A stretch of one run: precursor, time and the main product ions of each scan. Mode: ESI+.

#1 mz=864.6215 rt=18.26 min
strong (>30%): 806.521 846.596
medium (5-30%): 520.537 522.515
weak (<5%): 521.577

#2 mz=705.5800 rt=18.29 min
strong (>30%): 184.073
medium (5-30%): 185.077 186.078
weak (<5%): 125.000

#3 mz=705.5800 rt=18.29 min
strong (>30%): 184.013 184.997
medium (5-30%): 185.993 686.522 687.547

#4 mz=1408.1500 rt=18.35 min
strong (>30%): 703.581 704.567 886.619 887.638
medium (5-30%): 705.561 888.686
weak (<5%): 685.594 686.605 717.608 718.661

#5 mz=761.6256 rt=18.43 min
strong (>30%): 184.027 634.067 703.502 743.508
medium (5-30%): 478.309 479.448 502.417 506.127 520.518 523.073 526.348 599.605 600.310 610.250 618.748 622.245 632.973 637.502 702.571 732.040 732.857 740.114

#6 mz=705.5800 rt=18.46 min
strong (>30%): 184.074
medium (5-30%): 185.077 186.078
weak (<5%): 125.000

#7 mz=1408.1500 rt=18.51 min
strong (>30%): 703.462 704.485 886.539 887.529
medium (5-30%): 705.465 885.927 888.522
weak (<5%): 367.113 685.535 686.506 717.643 718.545

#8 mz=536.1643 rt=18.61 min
strong (>30%): 149.045 281.051 299.062 415.037
medium (5-30%): 147.066 167.056 221.085 223.064 326.966 341.018 344.977 359.029
weak (<5%): 225.043 239.095 355.071 503.109

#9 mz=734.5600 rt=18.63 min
strong (>30%): 183.979
medium (5-30%): 184.954 185.967

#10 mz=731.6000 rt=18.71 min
strong (>30%): 184.073
medium (5-30%): 185.077 186.078

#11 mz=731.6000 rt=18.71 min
strong (>30%): 184.086
medium (5-30%): 185.037 186.216 713.615

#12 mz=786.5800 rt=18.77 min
strong (>30%): 184.074 185.077 186.078
medium (5-30%): 187.082
weak (<5%): 125.000

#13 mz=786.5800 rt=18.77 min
strong (>30%): 184.056 185.042 186.026
medium (5-30%): 187.036 645.577
weak (<5%): 743.425

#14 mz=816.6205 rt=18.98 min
strong (>30%): 758.578
medium (5-30%): 631.634 675.622 757.894
weak (<5%): 184.105

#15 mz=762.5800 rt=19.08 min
strong (>30%): 184.074 185.077 186.078
medium (5-30%): 187.082
weak (<5%): 125.000

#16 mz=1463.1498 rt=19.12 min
strong (>30%): 705.580 706.593 758.554 759.545 941.635 942.598
medium (5-30%): 772.505 773.598 940.968
weak (<5%): 719.651 720.604 1405.156

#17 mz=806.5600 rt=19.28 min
strong (>30%): 146.982 623.502 747.494 806.568
medium (5-30%): 184.074 601.520
weak (<5%): 465.238

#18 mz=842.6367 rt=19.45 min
strong (>30%): 784.584
medium (5-30%): 184.006 657.670 783.474
weak (<5%): 659.558 776.546 782.552 785.369 807.444

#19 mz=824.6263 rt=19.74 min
strong (>30%): 765.421 766.466
medium (5-30%): 184.083 764.616 794.741 824.626
weak (<5%): 185.085 552.395 642.544 689.432 696.424 795.555

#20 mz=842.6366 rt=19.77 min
strong (>30%): 784.576
medium (5-30%): 657.557 783.433
weak (<5%): 184.045 701.180 782.664

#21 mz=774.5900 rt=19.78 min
strong (>30%): 184.035
medium (5-30%): 185.019 185.995 385.224 390.279 650.529
weak (<5%): 649.510 715.562 756.515

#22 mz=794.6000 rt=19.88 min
strong (>30%): 184.003
medium (5-30%): 185.003 527.309 611.431 735.448
weak (<5%): 186.034 526.318 528.261 553.327

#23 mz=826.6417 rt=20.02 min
strong (>30%): 184.061 767.481 768.596
medium (5-30%): 462.503 463.394 464.495 504.823 641.765 650.646 707.432 797.351 808.731 813.626 817.031
weak (<5%): 445.331 467.425 496.427 538.362 561.553 569.974 583.443 702.675

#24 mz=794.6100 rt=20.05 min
strong (>30%): 184.001 735.454
medium (5-30%): 611.450 734.536
weak (<5%): 184.948 736.412

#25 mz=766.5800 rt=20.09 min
strong (>30%): 184.037 625.516 706.496
medium (5-30%): 526.330 705.556 707.485
weak (<5%): 480.341

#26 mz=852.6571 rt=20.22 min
strong (>30%): 793.636 794.619
medium (5-30%): 465.378 488.462 490.552 711.542 735.598 792.508 827.704
weak (<5%): 261.951 551.394 667.643 734.423 766.679 783.683 790.187 798.494 809.676 816.351 821.550 824.071 835.624

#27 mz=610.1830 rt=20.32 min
strong (>30%): 221.085 355.071
medium (5-30%): 149.045 239.096 266.999 281.052 285.010 299.062 400.985 415.038 418.996
weak (<5%): 147.066 167.056 225.043 326.966 344.977

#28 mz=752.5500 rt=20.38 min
strong (>30%): 390.210 391.208 392.196 734.549
medium (5-30%): 361.193 362.197 363.196 364.203 365.183 366.182 388.239 389.243 624.057
weak (<5%): 387.235 478.359 611.453 722.171 723.066 733.487

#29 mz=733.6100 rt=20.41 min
strong (>30%): 184.015
medium (5-30%): 185.049 186.135 715.620

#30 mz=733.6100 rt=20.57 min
strong (>30%): 184.056 185.026
medium (5-30%): 186.038 715.561

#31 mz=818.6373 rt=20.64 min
strong (>30%): 633.527 760.520
medium (5-30%): 183.968 677.438 759.567
weak (<5%): 505.275 552.325 676.248

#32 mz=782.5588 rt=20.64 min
strong (>30%): 146.982 184.074
medium (5-30%): 577.520 599.502 723.495
weak (<5%): 125.000 185.077 467.255 782.566

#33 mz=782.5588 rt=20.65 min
strong (>30%): 723.406
medium (5-30%): 183.984 599.453

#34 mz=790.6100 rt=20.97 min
strong (>30%): 184.058 185.045 186.049
medium (5-30%): 187.008
weak (<5%): 188.031 526.544

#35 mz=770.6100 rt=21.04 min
strong (>30%): 184.023 629.541
medium (5-30%): 627.613 628.569
weak (<5%): 711.523

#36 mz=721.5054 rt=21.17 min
strong (>30%): 184.073
medium (5-30%): 185.077 280.300
weak (<5%): 125.000 186.078 281.303

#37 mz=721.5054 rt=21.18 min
strong (>30%): 184.059
medium (5-30%): 185.114 580.603 661.591 703.701
weak (<5%): 186.031 361.352 434.313 441.240 473.423 480.445 579.641 596.638 597.608 623.651 704.845

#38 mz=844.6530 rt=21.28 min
strong (>30%): 785.519 786.538
medium (5-30%): 184.040 659.571 784.815
weak (<5%): 462.320 502.232 661.513 752.562

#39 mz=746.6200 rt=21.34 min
strong (>30%): 184.039 605.540
medium (5-30%): 185.065 603.513 604.606 728.576

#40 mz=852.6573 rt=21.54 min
strong (>30%): 184.074 669.599
medium (5-30%): 101.072 115.006 135.863 155.847 162.957 164.954 171.874 178.158 185.078 270.102 272.297 498.275 511.969 526.132 757.057 790.005 793.589 840.737

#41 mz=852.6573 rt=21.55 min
strong (>30%): 793.543 794.652
medium (5-30%): 669.613 721.687 792.608
weak (<5%): 184.044 720.997 770.616 816.712 822.187 834.441 835.396

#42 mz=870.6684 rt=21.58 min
strong (>30%): 812.516
medium (5-30%): 685.614 811.502
weak (<5%): 810.772

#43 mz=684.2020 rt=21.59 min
strong (>30%): 221.085 225.043 341.018 355.071 359.029 429.089
medium (5-30%): 147.066 149.045 207.033 223.064 239.095 267.000 281.052 285.010 299.062 400.985 418.996 475.004
weak (<5%): 167.056 295.103 324.986 415.039

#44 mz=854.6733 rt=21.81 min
strong (>30%): 796.688
medium (5-30%): 492.410 588.503 791.531 795.552 802.807 836.635 837.622
weak (<5%): 418.426 489.278 490.544 538.724 611.591 628.528 767.438 794.621 799.653 807.439 814.600 820.611 825.108 834.673

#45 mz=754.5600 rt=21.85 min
strong (>30%): 392.220 393.210 394.205 736.456
medium (5-30%): 361.191 362.176 363.191 613.437 735.530
weak (<5%): 295.199 695.367

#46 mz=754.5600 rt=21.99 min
strong (>30%): 392.307 393.303 394.290
medium (5-30%): 361.275 362.272 363.275 736.561
weak (<5%): 294.300 295.356 613.575 735.618

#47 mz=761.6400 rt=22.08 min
strong (>30%): 183.984
medium (5-30%): 184.992 186.018 743.546
weak (<5%): 742.573

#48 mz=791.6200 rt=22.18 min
strong (>30%): 184.074
medium (5-30%): 185.077 186.078
weak (<5%): 125.000 187.081

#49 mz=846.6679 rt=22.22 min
strong (>30%): 788.634
medium (5-30%): 661.691 787.593

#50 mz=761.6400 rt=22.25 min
strong (>30%): 183.967
medium (5-30%): 184.954 185.989 743.592
weak (<5%): 742.630

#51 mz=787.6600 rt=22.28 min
strong (>30%): 184.018
medium (5-30%): 185.046 186.111 769.633
weak (<5%): 768.705

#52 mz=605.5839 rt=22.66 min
strong (>30%): 299.245 346.335 570.538 588.538
medium (5-30%): 569.724 587.584
weak (<5%): 300.234

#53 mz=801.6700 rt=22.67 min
strong (>30%): 184.006
medium (5-30%): 184.991 782.641 783.678
weak (<5%): 186.022 771.067

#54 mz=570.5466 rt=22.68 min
strong (>30%): 225.148 254.228 272.233 299.189
medium (5-30%): 123.078 135.029 149.010 271.240 328.285 496.466
weak (<5%): 121.007 125.025 137.035 151.100 158.081 163.047 172.126 207.170 226.112 253.300 283.188 327.301

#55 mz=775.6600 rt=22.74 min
strong (>30%): 184.039
medium (5-30%): 185.018 186.038 756.625 757.696

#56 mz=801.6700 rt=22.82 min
strong (>30%): 184.005
medium (5-30%): 184.972 186.125 782.629 783.616
weak (<5%): 771.331 772.309

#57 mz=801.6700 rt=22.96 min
strong (>30%): 184.015
medium (5-30%): 185.004 186.045 782.605 783.671

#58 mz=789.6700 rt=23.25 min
strong (>30%): 184.061
medium (5-30%): 185.027 770.685 771.686
weak (<5%): 186.043

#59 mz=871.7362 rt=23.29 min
strong (>30%): 688.719 811.731 812.619 813.709
medium (5-30%): 396.373 521.488 528.403 538.590 573.317 601.586 638.864 689.678 720.103 750.510 752.656 753.779 787.650 825.744 828.878 852.693 853.717 854.573

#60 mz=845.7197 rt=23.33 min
strong (>30%): 184.192 268.078 630.630 761.566 816.052 827.598 836.255
medium (5-30%): 250.158 269.205 521.432 530.626 606.993 607.760 612.693 631.633 657.626 754.220 786.894 787.699 809.866 816.818 837.146

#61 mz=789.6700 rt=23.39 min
strong (>30%): 184.014
medium (5-30%): 185.051 186.110 770.635 771.643

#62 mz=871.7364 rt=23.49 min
strong (>30%): 184.073
medium (5-30%): 104.107 185.077 186.078 268.131
weak (<5%): 124.999 250.123 525.353 576.335 629.888 682.798 688.534

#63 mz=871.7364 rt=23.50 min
strong (>30%): 183.969 268.130 688.544 787.649 812.672 813.676
medium (5-30%): 269.052 635.431 752.556 765.120 766.492 784.625 786.905 795.085 795.820 811.547 825.536 826.637 842.299 852.542 853.356 854.406

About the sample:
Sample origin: Homo sapiens
Acquired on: LTQ Velos ETD
Preparation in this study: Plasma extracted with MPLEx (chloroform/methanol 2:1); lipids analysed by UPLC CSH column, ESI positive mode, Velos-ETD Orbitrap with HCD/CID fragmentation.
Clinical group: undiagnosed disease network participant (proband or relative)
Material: blood plasma
Method: LC-MS/MS lipidomics, positive mode
Title: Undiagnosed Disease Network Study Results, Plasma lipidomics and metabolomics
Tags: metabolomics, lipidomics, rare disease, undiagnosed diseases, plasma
